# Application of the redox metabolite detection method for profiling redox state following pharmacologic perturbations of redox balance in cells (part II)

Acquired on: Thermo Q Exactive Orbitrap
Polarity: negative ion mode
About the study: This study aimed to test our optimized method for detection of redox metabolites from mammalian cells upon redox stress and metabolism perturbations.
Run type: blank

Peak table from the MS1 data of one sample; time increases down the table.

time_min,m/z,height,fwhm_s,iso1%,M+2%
1.87,477.290,2.1e4,4,-,-
1.87,379.882,2.1e4,9,-,-
1.87,431.149,2.0e4,7,-,-
1.87,271.119,1.9e4,7,-,-
1.87,325.158,1.9e4,9,-,-
1.87,257.176,1.7e4,7,-,-
1.91,299.027,3.7e4,11,-,-
1.91,499.921,3.5e4,7,-,-
1.91,285.207,3.2e4,11,-,-
1.91,255.160,3.2e4,9,-,-
1.91,125.024,2.9e4,13,-,-
1.91,246.930,2.7e4,22,-,-
1.91,292.966,2.7e4,17,-,-
1.91,228.161,2.6e4,13,-,-
1.91,305.082,2.6e4,7,-,-
1.91,356.191,2.5e4,7,-,-
1.91,224.137,2.5e4,4,-,-
1.91,260.880,2.4e4,11,-,-
1.91,257.240,2.1e4,7,-,-
1.91,251.129,2.0e4,4,-,-
1.91,428.309,1.9e4,4,-,-
1.91,287.993,1.9e4,7,-,-
1.91,223.109,1.8e4,11,-,-
1.91,523.253,1.8e4,4,-,-
1.95,128.997,3.5e4,52,-,-
1.95,246.898,3.5e4,9,-,-
1.95,137.097,3.4e4,17,-,-
1.95,401.872,2.9e4,7,-,-
1.95,299.044,2.3e4,9,-,-
1.95,231.176,2.3e4,15,-,-
1.95,220.887,2.2e4,9,-,-
1.95,295.207,2.2e4,4,-,-
1.95,357.864,2.0e4,9,-,-
1.95,485.156,1.9e4,11,-,-
1.95,397.070,1.8e4,9,-,-
1.98,116.072,3.6e4,76,-,-
1.98,96.989,3.4e4,52,-,-
1.98,211.145,3.3e4,17,-,-
1.98,226.181,3.2e4,33,-,-
1.98,298.247,2.8e4,7,-,-
1.98,236.105,2.8e4,7,-,-
1.98,239.202,2.7e4,7,-,-
1.98,432.816,2.6e4,15,-,-
1.98,628.773,2.0e4,9,-,-
1.98,381.028,1.8e4,13,-,-
2.00,288.887,2.2e4,9,-,-
2.02,183.066,3.1e4,15,-,-
2.02,221.082,3.1e4,17,-,-
2.02,250.152,2.9e4,28,-,-
2.02,255.088,2.7e4,6,-,-
2.02,349.205,2.7e4,7,-,-
2.02,241.181,2.6e4,26,-,-
2.02,343.213,2.4e4,7,-,-
2.02,273.076,2.3e4,9,-,-
2.02,351.162,2.3e4,7,-,-
2.02,255.124,2.3e4,17,-,-
2.02,259.119,2.3e4,7,-,-
2.02,221.150,2.2e4,15,-,-
2.02,477.290,1.9e4,7,-,-
2.02,328.156,1.8e4,9,-,-
2.02,229.181,1.8e4,15,-,-
2.02,373.063,1.7e4,4,-,-
2.05,243.160,2.7e4,28,-,-
2.05,243.180,2.6e4,13,-,-
2.05,431.149,2.2e4,13,-,-
2.05,255.196,2.1e4,4,-,-
2.05,236.096,2.0e4,7,-,-
2.05,259.963,2.0e4,7,-,-
2.05,224.166,2.0e4,13,-,-
2.05,232.925,1.9e4,11,-,-
2.09,193.087,3.5e4,13,-,-
2.09,116.035,3.5e4,31,-,-
2.09,139.040,3.4e4,33,-,-
2.09,328.184,3.0e4,17,-,-
2.09,252.091,2.1e4,7,-,-
2.09,242.104,2.1e4,11,-,-
2.09,490.874,2.0e4,11,-,-
2.09,347.886,2.0e4,4,-,-
2.09,281.257,1.9e4,4,-,-
2.09,445.318,1.8e4,4,-,-
2.09,485.279,1.8e4,4,-,-
2.09,366.941,1.8e4,9,-,-
2.13,159.030,3.7e4,15,-,-
2.13,167.024,3.4e4,11,-,-
2.13,180.030,3.2e4,35,-,-
2.13,165.056,3.1e4,46,-,-
2.13,436.835,2.8e4,7,-,-
2.13,246.904,2.5e4,11,-,-
2.13,434.856,2.4e4,7,-,-
2.13,239.165,2.1e4,22,-,-
2.13,435.025,2.1e4,11,-,-
2.13,540.820,2.0e4,7,-,-
2.13,226.109,1.9e4,9,-,-
2.13,241.108,1.9e4,4,-,-
2.16,225.008,3.7e4,8,-,-
2.16,315.254,2.8e4,11,-,-
2.16,237.150,2.5e4,9,-,-
2.16,311.223,2.4e4,7,-,-
2.16,257.139,2.4e4,9,-,-
2.16,255.160,2.3e4,15,-,-
